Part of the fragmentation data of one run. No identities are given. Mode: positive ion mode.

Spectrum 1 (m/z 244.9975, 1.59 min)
mass & Rel. Int. [%] \\
58.0299 & 5 \\
84.0813 & 7 \\
88.9530 & 14 \\
171.8010 & 6 \\
183.9518 & 6 \\
190.9878 & 11 \\
193.9874 & 13 \\
209.9315 & 8 \\
220.9827 & 13 \\
221.9300 & 100 \\
221.9821 & 69 \\
235.0143 & 9 \\
239.9374 & 7 \\
239.9580 & 13 \\

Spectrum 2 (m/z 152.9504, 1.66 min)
mass & Rel. Int. [%] \\
70.9804 & 2 \\
84.0118 & 2 \\
88.9907 & 6 \\
100.0247 & 2 \\
102.0222 & 44 \\
107.0011 & 34 \\
108.9613 & 6 \\
112.0063 & 3 \\
118.0350 & 2 \\
120.0325 & 34 \\
125.0113 & 15 \\
129.0202 & 3 \\
130.0166 & 100 \\
148.0269 & 41 \\

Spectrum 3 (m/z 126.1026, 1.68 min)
mass & Rel. Int. [%] \\
56.9657 & 10 \\
84.9602 & 100 \\
102.9706 & 33 \\
120.9809 & 19 \\

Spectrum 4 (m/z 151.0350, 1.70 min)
mass & Rel. Int. [%] \\
58.0659 & 2 \\
84.0812 & 2 \\
88.9907 & 5 \\
100.0245 & 2 \\
102.0222 & 37 \\
106.0042 & 2 \\
107.0011 & 31 \\
108.9613 & 8 \\
112.0062 & 3 \\
120.0325 & 34 \\
125.0113 & 16 \\
129.0202 & 3 \\
130.0166 & 100 \\
148.0269 & 48 \\

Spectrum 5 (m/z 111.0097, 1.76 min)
mass & Rel. Int. [%] \\
55.0552 & 10 \\
83.0500 & 6 \\
83.0606 & 8 \\
84.0645 & 6 \\
87.9941 & 14 \\
93.0706 & 7 \\
101.0254 & 33 \\
105.0035 & 13 \\
106.0043 & 100 \\

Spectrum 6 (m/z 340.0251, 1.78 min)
mass & Rel. Int. [%] \\
51.0635 & 5 \\
87.9775 & 8 \\
92.0118 & 9 \\
98.9310 & 7 \\
164.0293 & 12 \\
164.9302 & 35 \\
165.9886 & 9 \\
177.0613 & 30 \\
203.0419 & 12 \\
214.0058 & 61 \\
220.0664 & 100 \\
271.9649 & 17 \\

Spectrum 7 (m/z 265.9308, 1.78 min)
mass & Rel. Int. [%] \\
62.9826 & 4 \\
114.0374 & 5 \\
120.0032 & 15 \\
122.0714 & 100 \\
123.0748 & 70 \\
138.0524 & 15 \\
144.0476 & 27 \\
145.0506 & 20 \\
150.0135 & 62 \\
151.0839 & 21 \\
169.0942 & 22 \\

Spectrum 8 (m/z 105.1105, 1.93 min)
mass & Rel. Int. [%] \\
57.0040 & 4 \\
58.0661 & 19 \\
59.0694 & 55 \\
61.0849 & 5 \\
79.0552 & 5 \\
86.0306 & 11 \\
88.0479 & 26 \\
105.1106 & 100 \\

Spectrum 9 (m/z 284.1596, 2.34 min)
mass & Rel. Int. [%] \\
70.0659 & 15 \\
71.0134 & 2 \\
84.0812 & 1 \\
116.0708 & 4 \\
135.0302 & 1 \\
136.0616 & 22 \\
137.0784 & 1 \\
141.1019 & 8 \\
152.0564 & 100 \\
153.0402 & 3 \\
168.0512 & 4 \\
169.0967 & 6 \\
213.1226 & 5 \\
284.1609 & 3 \\

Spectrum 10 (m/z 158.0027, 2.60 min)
mass & Rel. Int. [%] \\
85.0940 & 4 \\
97.0080 & 34 \\
106.9923 & 11 \\
113.9634 & 5 \\
125.0025 & 100 \\
131.9747 & 4 \\
138.9097 & 4 \\

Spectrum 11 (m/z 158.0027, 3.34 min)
mass & Rel. Int. [%] \\
65.9537 & 3 \\
78.9974 & 4 \\
82.0944 & 3 \\
83.9750 & 3 \\
97.0080 & 29 \\
106.9923 & 17 \\
109.0003 & 4 \\
112.0760 & 4 \\
114.0517 & 4 \\
125.0024 & 100 \\
145.9952 & 4 \\

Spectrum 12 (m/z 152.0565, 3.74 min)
mass & Rel. Int. [%] \\
52.9973 & 4 \\
107.9601 & 15 \\
124.9048 & 6 \\
144.9684 & 7 \\
152.0567 & 100 \\

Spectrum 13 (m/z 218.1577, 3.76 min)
mass & Rel. Int. [%] \\
55.0551 & 6 \\
56.0585 & 3 \\
72.0815 & 100 \\
73.0848 & 73 \\
94.0173 & 3 \\
106.9679 & 2 \\
110.0840 & 3 \\
118.0862 & 3 \\
119.0903 & 3 \\
162.9008 & 3 \\
172.1523 & 5 \\
173.1424 & 3 \\
218.1582 & 11 \\

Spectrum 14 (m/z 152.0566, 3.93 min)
mass & Rel. Int. [%] \\
50.0054 & 5 \\
107.9607 & 14 \\
108.1229 & 6 \\
152.0565 & 100 \\

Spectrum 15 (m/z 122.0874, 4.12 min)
mass & Rel. Int. [%] \\
105.0614 & 15 \\
116.9660 & 16 \\
118.9474 & 2 \\
122.0880 & 100 \\

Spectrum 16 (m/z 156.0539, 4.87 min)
mass & Rel. Int. [%] \\
70.0658 & 100 \\
82.0654 & 3 \\
110.0604 & 5 \\
110.0712 & 18 \\

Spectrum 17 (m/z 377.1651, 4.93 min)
mass & Rel. Int. [%] \\
61.0315 & 6 \\
92.0122 & 8 \\
119.0191 & 30 \\
137.0290 & 14 \\
189.1234 & 7 \\
201.0604 & 42 \\
219.0711 & 100 \\
277.1134 & 12 \\
346.9629 & 7 \\

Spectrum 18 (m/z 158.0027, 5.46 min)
mass & Rel. Int. [%] \\
50.0705 & 2 \\
74.9296 & 3 \\
78.9978 & 4 \\
97.0080 & 35 \\
106.9922 & 13 \\
112.0760 & 3 \\
125.0025 & 100 \\
140.0417 & 4 \\
140.0794 & 3 \\
141.8674 & 3 \\

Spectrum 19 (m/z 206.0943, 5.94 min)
mass & Rel. Int. [%] \\
118.0655 & 3 \\
119.0686 & 6 \\
131.0686 & 1 \\
133.0840 & 4 \\
143.0679 & 1 \\
144.0802 & 2 \\
145.0840 & 10 \\
146.0598 & 15 \\
147.0632 & 52 \\
160.0950 & 7 \\
171.0632 & 4 \\
188.0703 & 3 \\
189.0736 & 100 \\

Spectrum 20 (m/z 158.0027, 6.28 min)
mass & Rel. Int. [%] \\
97.0079 & 37 \\
98.0247 & 3 \\
106.9859 & 3 \\
106.9924 & 13 \\
108.1269 & 3 \\
125.0026 & 100 \\

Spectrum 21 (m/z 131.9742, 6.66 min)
mass & Rel. Int. [%] \\
62.9297 & 10 \\
69.0704 & 3 \\
72.0813 & 4 \\
86.0970 & 100 \\
90.9038 & 34 \\
90.9478 & 4 \\
92.0128 & 5 \\
108.9144 & 5 \\
121.9663 & 10 \\
125.9609 & 5 \\
126.9241 & 6 \\
126.9609 & 4 \\

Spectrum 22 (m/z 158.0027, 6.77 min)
mass & Rel. Int. [%] \\
97.0079 & 32 \\
106.9922 & 15 \\
125.0025 & 100 \\

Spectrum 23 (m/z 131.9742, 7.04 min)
mass & Rel. Int. [%] \\
62.9299 & 7 \\
86.0970 & 100 \\
90.9037 & 40 \\
90.9479 & 8 \\
99.0033 & 4 \\
108.9142 & 10 \\
113.9641 & 5 \\
121.9665 & 6 \\
122.0189 & 8 \\
126.9243 & 8 \\
131.9744 & 4 \\

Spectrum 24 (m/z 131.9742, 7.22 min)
mass & Rel. Int. [%] \\
62.9300 & 5 \\
69.0708 & 5 \\
72.0818 & 4 \\
72.9379 & 5 \\
86.0970 & 100 \\
90.9037 & 44 \\
90.9486 & 7 \\
99.0041 & 5 \\
108.9144 & 9 \\
108.9585 & 5 \\
121.9664 & 5 \\
122.0193 & 7 \\
126.9249 & 11 \\
131.9747 & 7 \\

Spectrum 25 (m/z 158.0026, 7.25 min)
mass & Rel. Int. [%] \\
91.1116 & 3 \\
92.0112 & 3 \\
97.0079 & 34 \\
98.9285 & 3 \\
106.9922 & 19 \\
125.0025 & 100 \\

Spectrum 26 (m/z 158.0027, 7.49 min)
mass & Rel. Int. [%] \\
77.0265 & 3 \\
97.0081 & 34 \\
106.9921 & 16 \\
125.0025 & 100 \\
141.9910 & 3 \\

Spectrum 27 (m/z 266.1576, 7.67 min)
mass & Rel. Int. [%] \\
55.0552 & 11 \\
72.0815 & 100 \\
73.0849 & 32 \\
92.0120 & 7 \\
120.0809 & 11 \\
121.0844 & 16 \\
167.0901 & 11 \\

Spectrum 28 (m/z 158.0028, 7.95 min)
mass & Rel. Int. [%] \\
97.0080 & 27 \\
103.0845 & 3 \\
106.9923 & 11 \\
125.0026 & 100 \\

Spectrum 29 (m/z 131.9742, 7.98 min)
mass & Rel. Int. [%] \\
62.9298 & 6 \\
86.0970 & 100 \\
90.9038 & 39 \\
90.9481 & 6 \\
99.0036 & 5 \\
105.9408 & 4 \\
108.9145 & 6 \\
108.9588 & 5 \\
121.9664 & 6 \\
122.0191 & 7 \\
126.9243 & 8 \\
131.9742 & 5 \\

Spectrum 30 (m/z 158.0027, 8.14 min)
mass & Rel. Int. [%] \\
92.0131 & 3 \\
97.0079 & 32 \\
102.0645 & 2 \\
106.9921 & 17 \\
118.1481 & 3 \\
125.0026 & 100 \\

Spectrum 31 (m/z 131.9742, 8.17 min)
mass & Rel. Int. [%] \\
62.9300 & 8 \\
72.9379 & 5 \\
86.0970 & 100 \\
90.9038 & 43 \\
90.9483 & 6 \\
97.0099 & 7 \\
98.0074 & 5 \\
99.0037 & 5 \\
108.9139 & 9 \\
115.1233 & 4 \\
121.9665 & 11 \\
122.0194 & 12 \\
126.9246 & 13 \\
131.9742 & 6 \\

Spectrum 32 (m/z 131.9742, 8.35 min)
mass & Rel. Int. [%] \\
62.9299 & 9 \\
72.9378 & 4 \\
86.0970 & 100 \\
88.0048 & 10 \\
89.0027 & 4 \\
90.9037 & 44 \\
98.0077 & 6 \\
99.0037 & 5 \\
103.0687 & 4 \\
108.9143 & 12 \\
108.9585 & 4 \\
121.9667 & 7 \\
122.0194 & 10 \\
126.9243 & 10 \\

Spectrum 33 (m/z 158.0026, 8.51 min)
mass & Rel. Int. [%] \\
60.0861 & 3 \\
67.0753 & 3 \\
92.0108 & 3 \\
97.0080 & 29 \\
106.9923 & 14 \\
125.0025 & 100 \\

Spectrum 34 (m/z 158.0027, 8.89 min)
mass & Rel. Int. [%] \\
97.0079 & 33 \\
106.9920 & 14 \\
125.0025 & 100 \\

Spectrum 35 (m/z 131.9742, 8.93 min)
mass & Rel. Int. [%] \\
62.9299 & 8 \\
63.0495 & 4 \\
72.0816 & 6 \\
72.9378 & 6 \\
86.0970 & 100 \\
90.9037 & 53 \\
90.9479 & 4 \\
99.0031 & 6 \\
108.9141 & 9 \\
113.9640 & 6 \\
121.9660 & 10 \\
122.0193 & 10 \\
126.9242 & 11 \\

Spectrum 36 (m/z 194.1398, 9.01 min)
mass & Rel. Int. [%] \\
56.9131 & 2 \\
72.9372 & 2 \\
84.8706 & 2 \\
131.9745 & 4 \\
133.9266 & 4 \\
135.0439 & 18 \\
149.0594 & 4 \\
167.9671 & 4 \\
188.9244 & 10 \\
194.1400 & 100 \\

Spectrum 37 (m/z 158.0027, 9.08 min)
mass & Rel. Int. [%] \\
78.9977 & 3 \\
92.0120 & 5 \\
97.0079 & 42 \\
106.9921 & 12 \\
125.0025 & 100 \\

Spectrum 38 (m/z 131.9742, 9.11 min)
mass & Rel. Int. [%] \\
62.9298 & 12 \\
72.9381 & 8 \\
86.0969 & 100 \\
90.9038 & 56 \\
90.9482 & 6 \\
92.0113 & 7 \\
108.9141 & 20 \\
121.9659 & 17 \\
122.0193 & 15 \\
126.9246 & 11 \\

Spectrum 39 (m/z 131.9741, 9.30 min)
mass & Rel. Int. [%] \\
62.9298 & 7 \\
69.0707 & 5 \\
72.9377 & 10 \\
86.0970 & 100 \\
90.9037 & 51 \\
97.0096 & 6 \\
100.0246 & 5 \\
108.9142 & 12 \\
113.9637 & 6 \\
121.9665 & 11 \\
122.0194 & 8 \\
126.9244 & 9 \\
129.0518 & 4 \\
131.9741 & 9 \\

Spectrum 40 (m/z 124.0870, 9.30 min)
mass & Rel. Int. [%] \\
55.9352 & 5 \\
72.9378 & 6 \\
83.0610 & 3 \\
90.9482 & 4 \\
95.0496 & 15 \\
96.0528 & 100 \\
124.0870 & 63 \\

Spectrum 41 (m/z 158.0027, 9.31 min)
mass & Rel. Int. [%] \\
97.0080 & 31 \\
106.9923 & 16 \\
125.0025 & 100 \\

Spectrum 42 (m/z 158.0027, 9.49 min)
mass & Rel. Int. [%] \\
67.9702 & 3 \\
97.0080 & 34 \\
106.9921 & 14 \\
125.0025 & 100 \\

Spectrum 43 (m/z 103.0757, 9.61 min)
mass & Rel. Int. [%] \\
59.0500 & 100 \\
60.0451 & 12 \\
64.0289 & 5 \\
103.0755 & 22 \\

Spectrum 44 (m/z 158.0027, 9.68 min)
mass & Rel. Int. [%] \\
52.0347 & 2 \\
74.9025 & 2 \\
91.8950 & 3 \\
97.0080 & 31 \\
103.9224 & 3 \\
106.9923 & 16 \\
125.0026 & 100 \\

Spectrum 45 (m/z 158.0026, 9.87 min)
mass & Rel. Int. [%] \\
76.9597 & 3 \\
97.0080 & 34 \\
106.9922 & 12 \\
125.0025 & 100 \\

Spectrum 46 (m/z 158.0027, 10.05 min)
mass & Rel. Int. [%] \\
97.0080 & 33 \\
102.8594 & 3 \\
106.9921 & 18 \\
125.0025 & 100 \\
126.9115 & 3 \\
132.9578 & 3 \\
143.0122 & 3 \\

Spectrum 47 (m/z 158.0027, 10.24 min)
mass & Rel. Int. [%] \\
86.0972 & 4 \\
92.0120 & 3 \\
97.0081 & 36 \\
106.9923 & 13 \\
125.0025 & 100 \\
149.1066 & 3 \\

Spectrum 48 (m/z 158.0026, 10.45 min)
mass & Rel. Int. [%] \\
76.0908 & 3 \\
78.9979 & 3 \\
97.0078 & 31 \\
106.9922 & 14 \\
125.0025 & 100 \\

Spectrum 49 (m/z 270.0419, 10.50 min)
mass & Rel. Int. [%] \\
72.9384 & 6 \\
114.8600 & 6 \\
229.0150 & 18 \\
247.0263 & 100 \\
265.0360 & 13 \\

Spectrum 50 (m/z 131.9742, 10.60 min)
mass & Rel. Int. [%] \\
62.9297 & 16 \\
72.0816 & 7 \\
86.0969 & 100 \\
90.9038 & 59 \\
92.0105 & 6 \\
97.0099 & 16 \\
98.0076 & 11 \\
99.0036 & 8 \\
100.0249 & 8 \\
108.9148 & 9 \\
113.9640 & 7 \\
121.9661 & 21 \\
122.0197 & 8 \\
126.9243 & 16 \\

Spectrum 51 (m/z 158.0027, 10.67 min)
mass & Rel. Int. [%] \\
54.0214 & 2 \\
54.0353 & 2 \\
92.0140 & 4 \\
97.0079 & 33 \\
106.9922 & 16 \\
119.9182 & 3 \\
125.0025 & 100 \\
131.9310 & 3 \\
139.1618 & 3 \\
155.0137 & 3 \\

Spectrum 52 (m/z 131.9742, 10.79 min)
mass & Rel. Int. [%] \\
62.9297 & 11 \\
86.0970 & 100 \\
90.9037 & 67 \\
99.0034 & 8 \\
100.9429 & 6 \\
108.9142 & 13 \\
108.9591 & 6 \\
121.9662 & 10 \\
122.0192 & 16 \\
126.9242 & 11 \\

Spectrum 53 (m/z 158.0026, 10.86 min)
mass & Rel. Int. [%] \\
66.0992 & 3 \\
81.0783 & 2 \\
97.0080 & 30 \\
106.9924 & 18 \\
125.0025 & 100 \\

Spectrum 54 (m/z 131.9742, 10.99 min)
mass & Rel. Int. [%] \\
62.9296 & 10 \\
72.0817 & 6 \\
86.0970 & 100 \\
90.9037 & 43 \\
90.9482 & 7 \\
92.0113 & 8 \\
99.0037 & 7 \\
108.9138 & 8 \\
113.9640 & 5 \\
121.9659 & 10 \\
122.0195 & 12 \\
126.9243 & 10 \\

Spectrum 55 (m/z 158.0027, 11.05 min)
mass & Rel. Int. [%] \\
92.0119 & 4 \\
97.0080 & 28 \\
106.9922 & 12 \\
125.0025 & 100 \\

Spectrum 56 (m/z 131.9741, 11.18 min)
mass & Rel. Int. [%] \\
62.9299 & 18 \\
72.0815 & 7 \\
72.9378 & 6 \\
86.0969 & 100 \\
90.9037 & 61 \\
90.9479 & 6 \\
92.0135 & 9 \\
99.0034 & 7 \\
108.9142 & 16 \\
121.9664 & 17 \\
122.0193 & 15 \\
126.9241 & 10 \\
131.9735 & 6 \\

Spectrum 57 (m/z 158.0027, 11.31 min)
mass & Rel. Int. [%] \\
64.9013 & 3 \\
92.0132 & 6 \\
97.0080 & 34 \\
106.9922 & 17 \\
125.0025 & 100 \\

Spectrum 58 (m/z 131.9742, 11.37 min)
mass & Rel. Int. [%] \\
62.9297 & 18 \\
72.0815 & 8 \\
86.0970 & 100 \\
90.9037 & 74 \\
90.9480 & 8 \\
92.0127 & 10 \\
108.9144 & 8 \\
121.9662 & 19 \\
122.0193 & 19 \\
126.9243 & 11 \\

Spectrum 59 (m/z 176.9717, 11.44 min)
mass & Rel. Int. [%] \\
89.0390 & 11 \\
92.0111 & 10 \\
97.9349 & 6 \\
117.0335 & 38 \\
145.0282 & 100 \\
146.9609 & 7 \\
149.0596 & 21 \\

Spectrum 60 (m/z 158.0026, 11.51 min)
mass & Rel. Int. [%] \\
73.9301 & 2 \\
97.0080 & 33 \\
106.9922 & 20 \\
125.0025 & 100 \\

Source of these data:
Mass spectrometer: Q Exactive
Study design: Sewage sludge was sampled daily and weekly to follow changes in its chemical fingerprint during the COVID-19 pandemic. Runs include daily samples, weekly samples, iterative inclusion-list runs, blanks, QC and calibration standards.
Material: sewage sludge
Method: iterative inclusion list acquisition
Title: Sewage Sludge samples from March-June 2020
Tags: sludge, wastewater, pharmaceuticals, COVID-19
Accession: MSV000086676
